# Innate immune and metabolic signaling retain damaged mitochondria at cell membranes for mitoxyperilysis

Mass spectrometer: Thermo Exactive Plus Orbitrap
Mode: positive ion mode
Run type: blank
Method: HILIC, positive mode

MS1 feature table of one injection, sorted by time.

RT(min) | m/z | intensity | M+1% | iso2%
32.79 | 181.158 | 1.1e5 | - | -
32.91 | 163.112 | 9.5e4 | - | -
33.23 | 156.977 | 8.6e4 | - | -
33.32 | 163.188 | 1.7e5 | - | -
33.36 | 116.107 | 1.3e5 | - | -
33.48 | 163.111 | 8.8e4 | - | -
33.52 | 156.977 | 8.0e4 | - | -
33.60 | 131.081 | 8.2e4 | - | -
33.72 | 241.179 | 7.8e4 | - | -
33.76 | 171.101 | 2.9e5 | - | -
33.76 | 239.143 | 1.1e5 | - | -
33.76 | 203.128 | 8.6e4 | - | -
33.80 | 177.112 | 7.8e4 | - | -
33.84 | 119.085 | 8.4e5 | - | -
34.13 | 163.155 | 8.6e4 | - | -
34.17 | 163.112 | 9.9e4 | - | -
34.25 | 208.991 | 4.5e5 | - | -
34.25 | 156.977 | 8.0e4 | - | -
34.29 | 293.247 | 8.3e4 | - | -
34.33 | 204.123 | 9.5e4 | - | -
34.41 | 156.977 | 9.3e4 | - | -
34.61 | 163.112 | 8.2e4 | - | -
34.65 | 371.100 | 2.3e5 | - | -
34.65 | 163.154 | 8.7e4 | - | -
34.69 | 156.977 | 8.3e4 | - | -
34.74 | 128.953 | 1.5e5 | - | -
34.86 | 90.055 | 9.8e4 | - | -
34.98 | 133.061 | 2.5e5 | - | -
35.02 | 85.065 | 3.3e5 | - | -
35.02 | 159.065 | 1.0e5 | - | -
35.02 | 337.345 | 9.3e4 | - | -
35.02 | 156.977 | 8.0e4 | - | -
35.06 | 163.188 | 1.8e5 | - | -
35.14 | 193.159 | 7.9e4 | - | -
35.26 | 163.112 | 1.3e5 | - | -
35.38 | 102.055 | 1.6e6 | - | -
35.38 | 287.236 | 1.6e5 | - | -
35.38 | 163.110 | 8.0e4 | - | -
35.47 | 88.076 | 1.4e6 | - | -
35.55 | 181.158 | 1.1e5 | - | -
35.63 | 243.210 | 1.3e5 | - | -
35.75 | 132.958 | 6.9e5 | - | -
35.75 | 529.889 | 4.3e5 | - | -
35.75 | 153.979 | 4.2e5 | - | -
35.75 | 197.001 | 3.7e5 | - | -
35.75 | 191.971 | 3.1e5 | - | -
35.75 | 190.987 | 3.1e5 | - | -
35.75 | 214.987 | 2.5e5 | - | -
35.75 | 131.974 | 2.5e5 | - | -
35.75 | 191.995 | 2.3e5 | - | -
35.75 | 114.947 | 2.2e5 | - | -
35.75 | 156.975 | 2.0e5 | - | -
35.75 | 111.984 | 1.9e5 | - | -
35.75 | 171.989 | 1.6e5 | - | -
35.75 | 172.977 | 1.3e5 | - | -
35.75 | 131.930 | 8.5e4 | - | -
35.79 | 547.900 | 3.1e5 | - | -
35.79 | 163.079 | 1.4e5 | - | -
35.83 | 209.096 | 2.2e5 | - | -
35.83 | 272.208 | 1.1e5 | - | -
35.83 | 217.011 | 8.0e4 | - | -
36.03 | 293.283 | 7.6e4 | - | -
36.07 | 247.205 | 1.1e5 | - | -
36.12 | 165.091 | 1.5e5 | - | -
36.16 | 67.054 | 1.2e5 | - | -
36.16 | 163.112 | 8.9e4 | - | -
36.24 | 110.060 | 1.0e5 | - | -
36.24 | 448.289 | 7.7e4 | - | -
36.24 | 114.055 | 7.5e4 | - | -
36.28 | 163.187 | 1.8e5 | - | -
36.28 | 61.051 | 7.6e4 | - | -
36.36 | 163.155 | 1.2e5 | - | -
36.40 | 181.158 | 1.2e5 | - | -
36.40 | 101.107 | 8.1e4 | - | -
36.48 | 117.055 | 8.8e4 | - | -
36.56 | 243.137 | 9.3e4 | - | -
36.60 | 279.267 | 8.6e4 | - | -
36.64 | 116.071 | 2.8e5 | - | -
36.68 | 187.112 | 9.3e4 | - | -
36.72 | 241.158 | 3.2e5 | - | -
36.76 | 170.995 | 7.5e4 | - | -
36.80 | 277.252 | 8.5e4 | - | -
36.93 | 163.154 | 9.1e4 | - | -
37.01 | 163.188 | 1.8e5 | - | -
37.05 | 241.195 | 2.3e5 | - | -
37.05 | 163.079 | 1.5e5 | - | -
37.05 | 219.210 | 9.3e4 | - | -
37.05 | 295.299 | 8.1e4 | - | -
37.09 | 295.262 | 3.1e5 | - | -
37.09 | 313.292 | 1.6e5 | - | -
37.13 | 213.163 | 1.2e5 | - | -
37.17 | 69.070 | 2.6e5 | - | -
37.17 | 257.226 | 1.2e5 | - | -
37.21 | 217.158 | 1.0e5 | - | -
37.29 | 227.179 | 2.6e5 | - | -
37.33 | 163.112 | 9.3e4 | - | -
37.41 | 163.187 | 2.0e5 | - | -
37.41 | 156.977 | 1.5e5 | - | -
37.41 | 548.901 | 1.0e5 | - | -
37.41 | 226.954 | 8.7e4 | - | -
37.41 | 60.057 | 8.7e4 | - | -
37.49 | 155.143 | 1.1e5 | - | -
37.61 | 208.190 | 9.1e5 | - | -
37.61 | 134.063 | 2.2e5 | - | -
37.65 | 163.154 | 9.9e4 | - | -
37.69 | 169.998 | 1.0e5 | - | -
37.73 | 315.308 | 8.7e5 | - | -
37.78 | 169.086 | 3.4e5 | - | -
37.78 | 163.078 | 2.0e5 | - | -
37.78 | 61.051 | 7.6e4 | - | -
37.82 | 153.127 | 2.6e5 | - | -
37.82 | 260.208 | 1.1e5 | - | -
37.86 | 179.106 | 3.2e5 | - | -
37.86 | 105.033 | 7.5e4 | - | -
37.90 | 157.122 | 2.7e5 | - | -
37.90 | 163.112 | 1.0e5 | - | -
37.94 | 339.361 | 1.9e5 | - | -
37.94 | 199.133 | 1.3e5 | - | -
37.94 | 191.106 | 8.9e4 | - | -
37.98 | 298.281 | 6.9e5 | - | -
38.02 | 223.111 | 2.7e5 | - | -
38.02 | 351.361 | 7.8e4 | - | -
38.06 | 87.044 | 1.3e6 | 5 | -
38.06 | 173.096 | 9.0e4 | - | -
38.10 | 529.889 | 8.3e5 | 27 | -
38.10 | 547.900 | 6.7e5 | 25 | -
38.10 | 178.144 | 1.8e5 | - | -
38.10 | 162.121 | 1.5e5 | - | -
38.10 | 565.910 | 1.5e5 | - | -
38.10 | 239.179 | 1.4e5 | - | -
38.10 | 545.905 | 1.1e5 | - | -
38.10 | 125.132 | 1.1e5 | - | -
38.10 | 179.978 | 9.6e4 | - | -
38.10 | 266.255 | 8.0e4 | - | -
38.10 | 158.978 | 7.8e4 | - | -
38.14 | 104.070 | 2.6e5 | - | -
38.14 | 527.895 | 1.1e5 | - | -
38.14 | 177.163 | 1.0e5 | - | -
38.14 | 134.958 | 8.9e4 | - | -
38.14 | 325.345 | 7.6e4 | - | -
38.14 | 279.073 | 7.5e4 | - | -
38.18 | 129.054 | 1.5e5 | - | -
38.18 | 195.991 | 1.1e5 | - | -
38.22 | 143.089 | 8.5e4 | - | -
38.22 | 302.268 | 7.6e4 | - | -
38.26 | 197.117 | 1.4e5 | - | -
38.26 | 245.226 | 8.8e4 | - | -
38.30 | 101.060 | 4.6e5 | - | -
38.30 | 62.049 | 2.8e5 | - | -
38.30 | 163.188 | 2.0e5 | - | -
38.42 | 137.132 | 1.8e5 | - | -
38.42 | 267.174 | 8.1e4 | - | -
38.50 | 153.055 | 7.7e4 | - | -
38.54 | 111.044 | 1.8e5 | - | -
38.58 | 118.050 | 2.0e5 | - | -
38.63 | 85.028 | 9.1e4 | - | -
38.75 | 159.117 | 1.6e5 | - | -
38.79 | 177.127 | 1.9e5 | - | -
38.87 | 330.162 | 9.4e4 | - | -
38.91 | 151.024 | 2.3e5 | - | -
38.91 | 283.241 | 7.5e4 | - | -
38.99 | 261.221 | 1.4e5 | - | -
39.03 | 128.953 | 9.2e4 | - | -
39.15 | 265.252 | 3.6e5 | - | -
39.15 | 99.080 | 2.4e5 | - | -
39.15 | 275.236 | 1.1e5 | - | -
39.19 | 109.065 | 1.9e5 | - | -
39.19 | 145.086 | 1.4e5 | - | -
39.19 | 286.245 | 7.7e4 | - | -
39.23 | 71.049 | 1.4e5 | - | -
39.27 | 125.060 | 2.7e5 | - | -
39.27 | 299.285 | 8.3e4 | - | -
39.31 | 61.042 | 3.1e5 | - | -
39.31 | 213.112 | 9.7e4 | - | -
39.31 | 188.129 | 7.5e4 | - | -
39.35 | 99.044 | 4.9e5 | - | -
39.35 | 169.158 | 8.1e4 | - | -
39.35 | 309.314 | 7.6e4 | - | -
39.40 | 247.241 | 1.2e5 | - | -
39.44 | 237.127 | 1.2e5 | - | -
39.44 | 119.107 | 1.2e5 | - | -
39.48 | 286.273 | 6.8e5 | - | -
39.48 | 353.377 | 1.7e5 | - | -
39.48 | 316.311 | 9.5e4 | - | -
39.52 | 269.226 | 1.2e5 | - | -
39.52 | 209.190 | 8.4e4 | - | -
39.56 | 161.024 | 6.3e5 | - | -
39.56 | 163.187 | 2.0e5 | - | -
39.56 | 143.070 | 2.0e5 | - | -
39.56 | 61.051 | 8.2e4 | - | -
39.60 | 111.080 | 4.4e5 | - | -
39.60 | 163.188 | 1.8e5 | - | -
39.60 | 113.096 | 1.7e5 | - | -
39.60 | 141.055 | 1.2e5 | - | -
39.60 | 163.154 | 1.0e5 | - | -
39.64 | 125.096 | 4.2e5 | - | -
39.64 | 127.075 | 4.0e5 | - | -
39.64 | 163.079 | 1.7e5 | - | -
39.68 | 83.049 | 1.1e5 | - | -
39.68 | 163.110 | 9.8e4 | - | -
39.72 | 105.018 | 9.2e4 | - | -
39.72 | 120.089 | 9.1e4 | - | -
39.72 | 121.065 | 8.8e4 | - | -
39.76 | 273.221 | 2.9e5 | - | -
39.76 | 122.060 | 1.2e5 | - | -
39.76 | 195.101 | 9.7e4 | - | -
39.80 | 131.070 | 1.6e5 | - | -
39.80 | 283.205 | 1.3e5 | - | -
39.80 | 187.096 | 1.1e5 | - | -
39.80 | 93.070 | 1.0e5 | - | -
39.80 | 293.283 | 7.9e4 | - | -
39.84 | 244.177 | 2.0e5 | - | -
39.88 | 201.112 | 1.3e5 | - | -
39.88 | 246.193 | 1.2e5 | - | -
39.92 | 113.060 | 5.5e5 | - | -
39.92 | 141.127 | 1.2e5 | - | -
39.92 | 316.320 | 9.5e4 | - | -
39.92 | 304.247 | 7.9e4 | - | -
39.92 | 302.268 | 7.6e4 | - | -
39.96 | 183.080 | 1.1e5 | - | -
39.96 | 174.112 | 8.4e4 | - | -
40.00 | 149.096 | 1.0e5 | - | -
40.08 | 168.050 | 8.6e4 | - | -
40.21 | 139.075 | 3.7e5 | - | -
40.25 | 115.039 | 1.0e5 | - | -
40.29 | 225.163 | 1.1e5 | - | -
40.33 | 163.155 | 8.9e4 | - | -
40.49 | 225.127 | 9.4e4 | - | -
40.49 | 194.117 | 8.1e4 | - | -
40.53 | 285.221 | 1.8e5 | - | -
40.53 | 356.388 | 1.2e5 | - | -
40.57 | 71.086 | 1.6e5 | - | -
40.57 | 201.127 | 9.7e4 | - | -
40.61 | 81.070 | 3.3e5 | - | -
40.61 | 185.153 | 1.9e5 | - | -
40.61 | 151.075 | 1.5e5 | - | -
40.61 | 163.188 | 1.3e5 | - | -
40.61 | 60.032 | 9.8e4 | - | -
40.61 | 296.266 | 8.1e4 | - | -
40.69 | 218.138 | 7.8e4 | - | -
40.77 | 75.100 | 9.4e4 | - | -
40.85 | 190.144 | 7.5e4 | - | -
40.89 | 275.163 | 7.5e4 | - | -
40.97 | 131.974 | 3.8e5 | - | -
40.97 | 221.043 | 1.3e5 | - | -
40.97 | 233.021 | 1.2e5 | - | -
40.97 | 150.969 | 1.1e5 | - | -
40.97 | 91.054 | 9.9e4 | - | -
40.97 | 179.035 | 9.5e4 | - | -
40.97 | 113.951 | 8.9e4 | - | -
41.02 | 547.900 | 1.6e6 | 26 | -
41.02 | 154.977 | 1.2e6 | - | -
41.02 | 132.958 | 8.6e5 | - | -
41.02 | 133.975 | 7.6e5 | - | -
41.02 | 172.988 | 5.9e5 | - | -
41.02 | 232.998 | 5.8e5 | - | -
41.02 | 153.979 | 5.6e5 | - | -
41.02 | 175.001 | 4.8e5 | - | -
41.02 | 197.001 | 3.8e5 | - | -
41.02 | 199.001 | 3.7e5 | - | -
41.02 | 191.971 | 3.5e5 | - | -
41.02 | 190.987 | 3.4e5 | - | -
41.02 | 527.895 | 3.2e5 | - | -
41.02 | 545.905 | 2.8e5 | - | -
41.02 | 565.910 | 2.8e5 | - | -
41.02 | 114.947 | 2.6e5 | - | -
41.02 | 191.995 | 2.6e5 | - | -
41.02 | 131.961 | 2.4e5 | - | -
41.02 | 111.984 | 2.4e5 | - | -
41.02 | 214.987 | 2.3e5 | - | -
41.02 | 176.996 | 2.1e5 | - | -
41.02 | 171.989 | 2.1e5 | - | -
41.02 | 156.975 | 2.1e5 | - | -
41.02 | 99.512 | 1.6e5 | - | -
41.02 | 98.961 | 1.6e5 | - | -
41.02 | 200.996 | 1.5e5 | - | -
41.02 | 160.005 | 1.5e5 | - | -
41.02 | 277.073 | 1.5e5 | - | -
41.02 | 219.018 | 1.3e5 | - | -
41.02 | 172.977 | 1.2e5 | - | -
41.02 | 162.006 | 1.1e5 | - | -
41.02 | 179.978 | 1.1e5 | - | -
41.02 | 113.964 | 1.0e5 | - | -
41.02 | 134.958 | 9.8e4 | - | -
41.02 | 131.930 | 9.2e4 | - | -
41.02 | 215.011 | 8.6e4 | - | -
41.06 | 135.970 | 3.0e5 | - | -
41.06 | 193.012 | 1.5e5 | - | -
41.06 | 151.985 | 1.4e5 | - | -
41.06 | 176.983 | 1.3e5 | - | -
41.06 | 226.954 | 1.0e5 | - | -
41.06 | 215.995 | 9.9e4 | - | -
41.06 | 217.011 | 9.4e4 | - | -
41.06 | 176.988 | 9.2e4 | - | -
41.10 | 195.991 | 1.2e5 | - | -
41.10 | 161.968 | 1.1e5 | - | -
41.10 | 227.938 | 7.9e4 | - | -
41.14 | 163.187 | 1.9e5 | - | -
41.14 | 287.277 | 1.4e5 | - | -
41.14 | 229.195 | 1.1e5 | - | -
41.14 | 60.057 | 9.5e4 | - | -
41.18 | 255.210 | 1.6e5 | - | -
41.18 | 299.294 | 1.2e5 | - | -
41.22 | 209.194 | 9.3e4 | - | -
41.22 | 124.024 | 8.1e4 | - | -
41.30 | 142.035 | 1.2e5 | - | -
41.30 | 82.026 | 9.0e4 | - | -
41.30 | 61.051 | 8.7e4 | - | -
41.34 | 97.101 | 1.5e5 | - | -
41.34 | 163.154 | 8.9e4 | - | -
41.38 | 253.158 | 8.8e4 | - | -
41.42 | 168.998 | 8.4e5 | - | -
41.42 | 312.289 | 7.0e5 | - | -
41.42 | 163.112 | 1.2e5 | - | -
41.46 | 116.143 | 1.2e5 | - | -
41.50 | 61.040 | 1.2e5 | - | -
41.50 | 100.039 | 7.7e4 | - | -
41.54 | 269.247 | 1.1e6 | - | -
41.54 | 370.403 | 1.0e5 | - | -
41.54 | 60.057 | 9.7e4 | - | -
41.58 | 237.221 | 2.0e5 | - | -
41.58 | 78.985 | 1.8e5 | - | -
41.58 | 253.194 | 1.1e5 | - | -
41.58 | 195.174 | 9.1e4 | - | -
41.58 | 271.241 | 7.9e4 | - | -
41.62 | 96.995 | 3.4e5 | - | -
41.62 | 75.063 | 1.0e5 | - | -
41.66 | 129.091 | 3.4e5 | - | -
41.66 | 270.250 | 2.1e5 | - | -
41.66 | 121.031 | 1.5e5 | - | -
41.70 | 263.236 | 2.0e5 | - | -
41.70 | 183.138 | 1.5e5 | - | -
41.70 | 107.085 | 1.1e5 | - | -
41.70 | 76.076 | 9.4e4 | - | -
41.74 | 95.085 | 3.9e5 | - | -
41.74 | 153.091 | 3.2e5 | - | -
41.74 | 73.028 | 2.2e5 | - | -
41.74 | 213.185 | 1.7e5 | - | -
41.74 | 60.032 | 9.5e4 | - | -
41.74 | 103.039 | 7.8e4 | - | -
41.74 | 101.107 | 7.7e4 | - | -
41.78 | 115.075 | 6.0e5 | - | -
41.78 | 109.101 | 5.5e5 | 10 | -
41.78 | 141.091 | 5.2e5 | - | -
41.78 | 97.065 | 3.9e5 | - | -
41.78 | 143.107 | 3.8e5 | - | -
41.78 | 285.242 | 3.7e5 | - | -
41.78 | 123.080 | 3.5e5 | - | -
41.78 | 127.112 | 3.1e5 | - | -
41.78 | 157.086 | 2.9e5 | - | -
41.78 | 159.101 | 2.2e5 | - | -
41.78 | 167.143 | 1.9e5 | - | -
41.78 | 185.117 | 1.9e5 | - | -
41.78 | 100.076 | 1.4e5 | - | -
41.78 | 209.117 | 7.8e4 | - | -
41.78 | 183.174 | 7.5e4 | - | -
41.83 | 155.107 | 5.1e5 | - | -
41.83 | 139.112 | 3.2e5 | - | -
41.83 | 173.117 | 3.2e5 | - | -
41.83 | 155.070 | 2.2e5 | - | -
41.83 | 163.188 | 1.9e5 | - | -
41.83 | 163.079 | 1.8e5 | - | -
41.83 | 215.164 | 1.7e5 | - | -
41.83 | 136.076 | 1.4e5 | - | -
41.83 | 112.076 | 1.1e5 | - | -
41.83 | 167.070 | 9.5e4 | - | -
41.83 | 145.101 | 8.7e4 | - | -
41.83 | 201.148 | 8.7e4 | - | -
41.83 | 175.111 | 7.5e4 | - | -
41.87 | 165.054 | 1.1e6 | - | -
41.87 | 161.096 | 9.7e5 | - | -
41.87 | 103.086 | 8.4e5 | - | -
41.87 | 75.055 | 7.1e5 | - | -
41.87 | 226.180 | 6.4e5 | - | -
41.87 | 76.039 | 5.4e5 | - | -
41.87 | 102.091 | 5.0e5 | - | -
41.87 | 137.060 | 3.9e5 | - | -
41.87 | 203.106 | 3.7e5 | - | -
41.87 | 244.190 | 3.6e5 | - | -
41.87 | 86.060 | 2.4e5 | - | -
41.87 | 239.127 | 1.9e5 | - | -
41.87 | 117.066 | 1.8e5 | - | -
41.87 | 176.139 | 1.7e5 | - | -
41.87 | 117.102 | 1.6e5 | - | -
41.87 | 293.174 | 1.5e5 | - | -
41.87 | 241.216 | 1.4e5 | - | -
41.87 | 177.091 | 1.3e5 | - | -
41.87 | 114.066 | 1.3e5 | - | -
41.87 | 116.082 | 1.3e5 | - | -
41.87 | 100.087 | 1.2e5 | - | -
41.87 | 149.026 | 1.1e5 | - | -
41.87 | 181.158 | 1.1e5 | - | -
41.87 | 135.076 | 9.0e4 | - | -
41.87 | 382.199 | 7.7e4 | - | -
41.87 | 109.076 | 7.6e4 | - | -
41.87 | 163.155 | 7.5e4 | - | -
41.91 | 101.071 | 1.7e6 | - | -
41.91 | 119.081 | 1.3e6 | - | -
41.91 | 83.060 | 1.3e6 | - | -
41.91 | 126.102 | 6.5e5 | - | -
